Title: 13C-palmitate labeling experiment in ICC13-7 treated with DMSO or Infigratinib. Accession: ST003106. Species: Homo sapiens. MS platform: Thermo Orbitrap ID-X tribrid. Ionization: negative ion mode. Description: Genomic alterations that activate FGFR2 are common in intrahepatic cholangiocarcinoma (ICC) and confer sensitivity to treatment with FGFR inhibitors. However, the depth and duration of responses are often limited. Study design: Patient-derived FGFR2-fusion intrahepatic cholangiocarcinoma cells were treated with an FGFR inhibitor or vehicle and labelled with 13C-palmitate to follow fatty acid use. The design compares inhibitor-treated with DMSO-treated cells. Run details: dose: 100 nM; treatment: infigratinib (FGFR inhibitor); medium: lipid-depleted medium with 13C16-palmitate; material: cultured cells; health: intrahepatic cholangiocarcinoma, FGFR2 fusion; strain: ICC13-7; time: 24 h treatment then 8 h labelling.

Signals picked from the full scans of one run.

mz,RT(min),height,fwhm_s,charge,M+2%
212.075,16.42,6.7e5,9,-,-
175.016,16.44,2.6e5,9,-,-
112.052,16.46,1.0e5,16,-,-
140.012,16.48,1.4e6,7,1,-
144.975,16.48,1.3e5,9,-,-
212.075,16.50,7.4e5,16,-,-
105.000,16.50,3.8e5,11,-,-
116.929,16.51,1.5e5,9,-,-
78.959,16.54,6.5e5,9,-,-
175.043,16.54,4.1e5,5,-,-
140.012,16.55,1.2e6,5,1,-
94.981,16.58,1.6e6,9,-,-
175.043,16.59,2.7e5,7,-,-
173.009,16.59,1.8e5,12,-,-
140.012,16.62,1.0e6,8,1,-
78.959,16.62,6.9e5,21,-,-
105.000,16.62,3.7e5,11,-,-
100.986,16.62,2.9e5,14,-,-
90.971,16.62,2.5e5,39,-,-
175.043,16.63,4.2e5,14,-,-
76.970,16.65,7.0e5,16,-,-
144.975,16.67,1.1e5,9,-,-
116.929,16.69,1.4e5,10,-,-
579.027,16.69,9.5e4,14,1,5
140.012,16.71,9.3e5,6,1,-
78.959,16.73,5.9e5,10,-,-
116.929,16.73,1.5e5,19,-,-
144.975,16.73,1.1e5,20,-,-
112.052,16.73,1.1e5,22,-,-
140.012,16.75,9.7e5,5,1,-
175.043,16.75,4.2e5,12,-,-
100.986,16.75,3.0e5,7,-,-
76.970,16.78,6.6e5,10,-,-
105.000,16.78,3.3e5,58,1,-
140.012,16.83,7.9e5,7,1,1
140.012,16.87,8.7e5,11,1,1
76.970,16.90,7.1e5,18,-,-
78.959,16.90,5.5e5,15,-,-
100.986,16.91,3.2e5,12,-,-
175.043,16.94,4.5e5,8,-,-
96.970,16.94,2.9e5,10,1,-
140.012,16.96,6.6e5,7,1,-
100.986,16.96,1.3e5,11,-,-
116.929,16.98,1.7e5,8,-,-
112.052,16.98,9.7e4,9,-,-
175.043,17.00,4.6e5,8,-,-
100.986,17.00,3.3e5,5,-,-
78.959,17.03,5.0e5,11,-,-
96.970,17.03,4.2e5,24,1,-
112.052,17.03,1.1e5,8,-,-
140.012,17.04,7.9e5,5,-,-
140.012,17.09,5.2e5,5,1,-
212.075,17.12,7.4e5,11,1,-
140.012,17.12,7.4e5,5,1,-
116.929,17.14,1.5e5,11,-,-
78.959,17.17,4.4e5,11,-,-
100.986,17.17,3.2e5,16,-,-
175.043,17.18,4.6e5,14,1,1
212.075,17.21,8.2e5,11,-,-
140.012,17.21,7.6e5,11,1,-
76.970,17.21,7.2e5,11,-,-
134.895,17.21,5.4e5,5,-,-
98.967,17.21,3.1e5,14,-,-
136.892,17.21,1.7e5,10,-,-
124.007,17.21,9.2e4,5,-,-
76.970,17.26,6.8e5,8,-,-
78.959,17.26,4.9e5,25,-,-
140.012,17.27,6.6e5,8,-,-
100.986,17.35,3.0e5,8,-,-
134.895,17.35,1.0e5,5,-,-
175.043,17.36,4.6e5,8,-,-
140.012,17.39,6.2e5,14,1,-
116.929,17.41,1.8e5,16,-,-
212.075,17.44,8.2e5,25,-,-
76.970,17.44,7.1e5,8,-,-
100.986,17.44,3.5e5,11,-,-
90.971,17.44,2.7e5,11,-,-
175.043,17.45,4.5e5,5,1,-
175.043,17.50,2.0e5,11,1,-
140.012,17.53,5.6e5,8,-,-
89.024,17.53,1.8e5,16,-,-
76.970,17.58,7.2e5,16,-,-
100.986,17.58,3.4e5,5,-,-
112.052,17.58,1.0e5,25,-,-
140.012,17.59,5.4e5,8,1,-
175.043,17.59,4.8e5,8,-,-
116.929,17.59,2.4e5,11,-,-
194.906,17.59,1.6e5,16,-,-
100.986,17.62,3.2e5,8,-,-
140.012,17.64,3.9e5,11,1,-
175.043,17.64,2.0e5,8,-,-
144.975,17.64,8.0e4,11,-,-
76.970,17.67,7.0e5,11,-,-
140.012,17.67,5.3e5,8,-,-
78.959,17.67,3.4e5,11,-,-
116.929,17.68,4.8e5,5,-,-
212.075,17.71,7.7e5,14,-,-
175.043,17.71,4.5e5,5,-,-
100.986,17.71,3.4e5,14,-,-
96.970,17.71,2.7e5,11,-,-
140.012,17.73,4.9e5,8,1,-
194.906,17.73,3.0e5,8,-,-
172.958,17.73,9.4e4,41,-,-
76.970,17.76,7.2e5,8,-,-
116.929,17.76,6.3e5,8,-,-
90.971,17.76,3.0e5,27,-,-
116.928,17.77,2.7e5,14,-,-
116.929,17.80,6.9e5,8,-,-
140.012,17.82,4.8e5,8,1,-
175.043,17.82,4.4e5,11,1,-
116.929,17.85,7.0e5,8,-,-
134.895,17.85,1.0e5,8,-,-
194.906,17.86,3.6e5,8,-,-
76.970,17.89,7.2e5,14,-,-
116.929,17.89,7.1e5,8,-,-
175.043,17.91,4.7e5,8,-,-
100.986,17.91,3.3e5,7,-,-
212.075,17.94,7.6e5,19,-,-
140.012,17.94,4.5e5,11,-,-
194.906,17.94,3.5e5,8,1,1
112.052,17.94,9.2e4,4,-,-
140.012,17.95,3.1e5,6,-,-
172.958,17.95,1.2e5,11,-,-
140.012,18.00,4.3e5,14,1,-
105.000,18.03,2.6e5,36,-,-
76.970,18.07,7.4e5,14,-,-
175.043,18.07,4.9e5,11,-,-
116.929,18.07,4.7e5,11,-,-
89.024,18.07,1.5e5,22,-,-
140.012,18.13,3.0e5,5,1,-
116.929,18.13,1.4e5,9,-,-
140.012,18.16,3.9e5,11,1,-
144.975,18.16,8.5e4,27,-,-
112.052,18.18,9.9e4,24,-,-
76.970,18.21,7.4e5,11,-,-
175.043,18.21,4.7e5,14,-,-
140.012,18.21,3.9e5,14,-,-
100.986,18.21,3.6e5,19,-,-
96.970,18.21,2.6e5,65,-,-
194.906,18.21,1.8e5,18,-,-
172.958,18.21,1.2e5,8,-,-
116.929,18.27,3.0e5,14,-,-
100.986,18.27,1.0e5,5,-,-
173.104,18.30,3.5e5,7,-,-
78.959,18.30,2.6e5,22,-,-
172.958,18.31,1.6e5,12,-,-
212.075,18.34,8.0e5,54,-,-
76.970,18.34,7.3e5,16,-,-
173.104,18.36,3.9e5,8,-,-
173.104,18.39,8.7e5,7,-,-
100.986,18.39,3.5e5,16,-,-
116.929,18.39,2.5e5,11,-,-
175.043,18.40,5.0e5,16,1,-
140.012,18.40,3.4e5,8,-,-
131.083,18.43,1.5e5,10,-,-
194.906,18.43,1.4e5,13,-,-
112.052,18.43,9.7e4,35,-,-
173.104,18.45,1.2e6,8,1,-
172.958,18.45,1.6e5,8,-,-
105.000,18.48,2.2e5,9,-,-
140.012,18.49,2.2e5,5,-,-
175.043,18.49,1.7e5,5,-,-
195.086,18.49,1.1e5,11,-,-
140.012,18.52,2.9e5,16,-,-
116.929,18.52,2.3e5,8,-,-
100.986,18.54,8.6e4,8,-,-
140.012,18.57,3.0e5,11,-,-
173.104,18.58,1.3e6,11,1,-
175.043,18.58,4.7e5,14,-,-
195.086,18.58,9.0e4,7,1,-
76.970,18.61,7.0e5,8,-,-
100.986,18.61,3.4e5,16,-,-
116.929,18.61,2.3e5,11,-,-
131.083,18.61,1.6e5,14,-,-
172.958,18.63,1.7e5,8,-,-
96.970,18.66,2.0e5,11,-,-
173.104,18.67,6.0e5,8,1,1
116.929,18.67,9.1e4,5,-,-
175.043,18.71,4.9e5,8,-,-
140.012,18.71,2.9e5,9,-,-
78.959,18.71,2.0e5,19,-,-
100.986,18.72,9.1e4,8,-,-
105.000,18.75,2.2e5,14,-,-
173.104,18.76,1.2e6,14,1,-
140.012,18.76,1.9e5,5,-,-
175.043,18.76,1.8e5,14,1,8
76.970,18.80,7.3e5,14,-,-
116.929,18.80,2.4e5,11,-,-
140.012,18.81,2.6e5,16,-,-
131.083,18.81,1.4e5,11,-,-
100.986,18.81,9.6e4,5,-,-
175.043,18.84,5.3e5,14,1,3
194.906,18.84,1.6e5,24,-,-
172.958,18.85,1.8e5,19,-,-
173.104,18.89,9.1e5,12,1,-
76.970,18.89,7.2e5,8,-,-
100.986,18.89,3.4e5,11,-,-
116.929,18.89,2.5e5,14,-,-
105.000,18.89,2.1e5,6,-,-
78.959,18.89,1.7e5,11,-,-
134.895,18.93,2.8e5,5,-,-
89.024,18.93,1.5e5,8,-,-
112.052,18.93,1.0e5,30,-,-
124.007,18.95,1.1e5,5,-,-
131.083,18.95,9.8e4,15,-,-
212.075,18.98,6.8e5,11,-,-
134.895,18.98,3.8e5,7,-,-
136.892,18.98,1.2e5,7,-,-
173.104,18.99,4.2e5,5,1,-
76.970,19.02,7.4e5,14,-,-
175.043,19.02,5.5e5,8,1,3
100.986,19.02,3.5e5,8,-,-
140.012,19.02,2.5e5,14,1,-
172.958,19.02,1.7e5,8,-,-
78.959,19.02,1.7e5,30,-,-
140.012,19.04,1.8e5,10,1,-
194.906,19.04,1.8e5,14,-,-
172.958,19.04,1.0e5,5,-,-
76.970,19.07,7.3e5,11,-,-
173.104,19.07,6.8e5,8,1,-
116.929,19.07,2.4e5,8,-,-
105.000,19.07,1.8e5,11,-,-
175.043,19.08,2.1e5,5,1,7
175.043,19.11,5.1e5,8,1,3
100.986,19.11,3.6e5,6,-,-
140.012,19.11,2.4e5,11,-,-
116.929,19.13,2.6e5,8,-,-
144.975,19.13,8.1e4,11,-,-
175.043,19.17,2.1e5,5,1,6
172.958,19.17,1.9e5,16,-,-
194.906,19.17,1.1e5,11,-,-
116.928,19.17,1.0e5,11,-,-
76.970,19.20,7.5e5,8,-,-
100.986,19.20,3.7e5,11,-,-
173.104,19.22,5.6e5,14,-,-
175.043,19.22,5.6e5,8,1,-
172.958,19.22,1.1e5,12,-,-
116.929,19.25,2.7e5,8,-,-
140.012,19.25,2.3e5,11,-,-
194.906,19.25,2.2e5,14,-,-
105.000,19.25,1.7e5,6,-,-
140.012,19.26,2.1e5,16,-,-
172.958,19.31,1.2e5,8,-,-
173.104,19.34,4.9e5,14,1,-
116.929,19.34,2.8e5,8,-,-
100.986,19.35,4.1e5,11,-,-
173.104,19.35,2.8e5,9,-,-
175.043,19.38,5.3e5,11,-,-
112.052,19.38,1.0e5,11,-,-
173.104,19.40,4.5e5,15,-,-
116.929,19.40,2.8e5,14,-,-
194.906,19.40,2.4e5,11,-,-
76.970,19.43,7.8e5,22,-,-
100.986,19.43,4.0e5,11,-,-
90.971,19.43,3.2e5,11,-,-
105.000,19.43,1.8e5,9,-,-
89.024,19.43,1.5e5,30,-,-
144.975,19.44,9.0e4,8,-,-
140.012,19.49,2.0e5,10,-,-
175.043,19.52,5.6e5,19,-,-
172.958,19.53,2.2e5,16,-,-
112.052,19.53,1.0e5,11,-,-
144.975,19.53,9.3e4,5,-,-
100.986,19.56,4.4e5,16,-,-
116.929,19.56,2.9e5,16,-,-
194.906,19.56,2.4e5,22,-,-
90.971,19.61,3.2e5,8,-,-
172.958,19.62,2.0e5,5,-,-
140.012,19.62,1.8e5,11,-,-
144.975,19.62,1.1e5,5,-,-
76.970,19.65,7.9e5,19,-,-
175.043,19.67,2.3e5,11,1,8
90.971,19.70,3.5e5,11,-,-
112.052,19.70,9.7e4,11,-,-
212.075,19.74,8.3e5,51,-,-
116.929,19.74,2.7e5,11,-,-
172.958,19.74,2.1e5,6,-,-
140.012,19.74,1.8e5,19,-,-
105.000,19.74,1.7e5,9,-,-
175.043,19.76,5.6e5,8,1,1
173.104,19.76,3.2e5,16,1,-
76.970,19.79,7.8e5,24,-,-
100.986,19.79,4.6e5,8,-,-
175.043,19.80,2.3e5,5,-,-
100.986,19.80,1.4e5,5,-,-
100.986,19.83,4.6e5,8,-,-
90.971,19.83,3.4e5,19,-,-
173.104,19.83,2.7e5,16,-,-
116.929,19.85,2.9e5,11,-,-
194.906,19.85,2.4e5,14,-,-
76.970,19.88,7.9e5,8,-,-
95.980,19.88,9.7e4,73,-,-
213.078,19.88,8.4e4,530,1,7
144.975,19.89,1.0e5,11,-,-
175.043,19.92,5.6e5,14,1,-
90.971,19.92,3.2e5,11,-,-
194.906,19.92,2.6e5,14,-,-
172.958,19.92,2.0e5,16,-,-
100.986,19.94,4.9e5,11,-,-
144.975,19.94,1.1e5,5,-,-
76.970,19.97,7.6e5,19,-,-
105.000,19.97,1.6e5,10,-,-
116.929,20.01,2.7e5,8,-,-
175.043,20.03,2.3e5,5,1,8
100.986,20.03,1.5e5,5,-,-
173.104,20.03,1.5e5,5,-,-
194.906,20.03,1.3e5,11,-,-
140.012,20.03,1.3e5,9,-,-
172.958,20.03,1.2e5,11,-,-
116.929,20.03,1.1e5,9,-,-
175.043,20.06,5.2e5,8,1,3
140.012,20.06,1.5e5,8,-,-
116.929,20.07,2.7e5,11,-,-
173.104,20.07,2.1e5,15,-,-
172.958,20.07,1.8e5,8,-,-
144.975,20.07,1.2e5,5,-,-
175.043,20.10,5.5e5,14,-,-
175.043,20.12,2.3e5,5,-,-
194.906,20.12,1.2e5,9,-,-
144.975,20.12,1.2e5,5,-,-
140.012,20.12,1.1e5,8,-,-
172.958,20.15,1.8e5,8,-,-
105.000,20.15,1.7e5,8,-,-
100.986,20.16,5.7e5,11,-,-
140.012,20.16,1.4e5,7,-,-
144.975,20.16,1.2e5,5,-,-
194.906,20.19,2.2e5,22,-,-
112.052,20.19,9.8e4,15,-,-
144.975,20.21,1.3e5,11,-,-
100.986,20.24,6.5e5,8,-,-
90.971,20.24,3.4e5,19,-,-
116.929,20.24,2.8e5,14,-,-
173.104,20.25,1.7e5,16,-,-
140.012,20.25,1.1e5,8,-,-
76.970,20.28,7.9e5,8,-,-
172.958,20.28,1.8e5,18,-,-
112.052,20.30,9.7e4,21,-,-
105.000,20.33,1.5e5,7,-,-
100.986,20.34,1.9e5,8,-,-
144.975,20.34,1.6e5,8,-,-
116.928,20.34,1.2e5,11,-,-
122.967,20.34,8.9e4,6,-,-
100.986,20.37,7.7e5,8,-,-
76.970,20.37,7.4e5,11,-,-
175.043,20.37,5.2e5,22,-,-
188.939,20.37,8.6e4,18,-,-
116.929,20.39,2.8e5,13,-,-
100.986,20.39,2.1e5,5,-,-
173.104,20.39,8.9e4,9,1,-
144.975,20.42,2.2e5,8,-,-
166.957,20.42,2.1e5,8,-,-
122.968,20.42,1.7e5,5,-,-
105.000,20.42,1.4e5,11,-,-
122.967,20.43,2.8e5,8,-,-
166.957,20.43,1.2e5,7,-,-
188.939,20.46,6.8e5,4,-,-
76.970,20.46,6.7e5,11,-,-
162.960,20.46,5.9e5,4,-,-
122.968,20.46,4.6e5,8,1,-
228.932,20.46,4.4e5,8,-,-
144.975,20.46,4.4e5,8,-,-
294.904,20.46,1.3e5,8,-,-
156.943,20.46,1.3e5,13,1,-
162.960,20.48,1.8e5,5,-,-
140.012,20.48,8.3e4,11,-,-
122.968,20.51,1.1e6,8,1,-
144.975,20.51,8.4e5,8,-,-
175.043,20.51,3.3e5,13,-,-
162.960,20.52,4.1e5,3,-,-
144.975,20.52,2.4e5,5,-,-
334.896,20.55,9.5e5,8,-,-
212.075,20.55,7.2e5,91,-,-
116.929,20.55,1.1e5,12,-,-
76.970,20.59,6.1e5,10,-,-
140.978,20.59,2.8e5,27,-,-
105.000,20.59,1.4e5,30,-,-
134.973,20.59,1.3e5,5,-,-
122.967,20.61,1.5e6,8,-,-
138.942,20.63,9.2e4,10,-,-
162.960,20.65,8.3e5,8,1,8
144.975,20.65,1.9e5,8,-,-
175.043,20.65,1.8e5,15,-,-
182.931,20.68,1.1e5,8,-,-
134.973,20.69,1.7e5,7,-,-
389.877,20.72,3.3e5,12,-,-
312.914,20.72,2.5e5,42,-,-
160.949,20.72,1.5e5,7,-,-
462.868,20.72,1.3e5,51,-,-
367.895,20.72,1.1e5,17,-,-
348.888,20.72,8.7e4,31,-,-
138.942,20.73,2.0e5,12,-,-
367.882,20.76,1.1e6,15,-,-
184.968,20.76,8.3e5,15,-,-
356.904,20.76,4.4e5,58,1,-
268.924,20.76,4.4e5,42,-,-
206.950,20.76,3.2e5,22,-,-
165.973,20.76,2.2e5,10,-,-
116.960,20.76,2.0e5,8,1,-
134.973,20.76,1.6e5,7,-,-
473.859,20.76,1.1e5,47,-,-
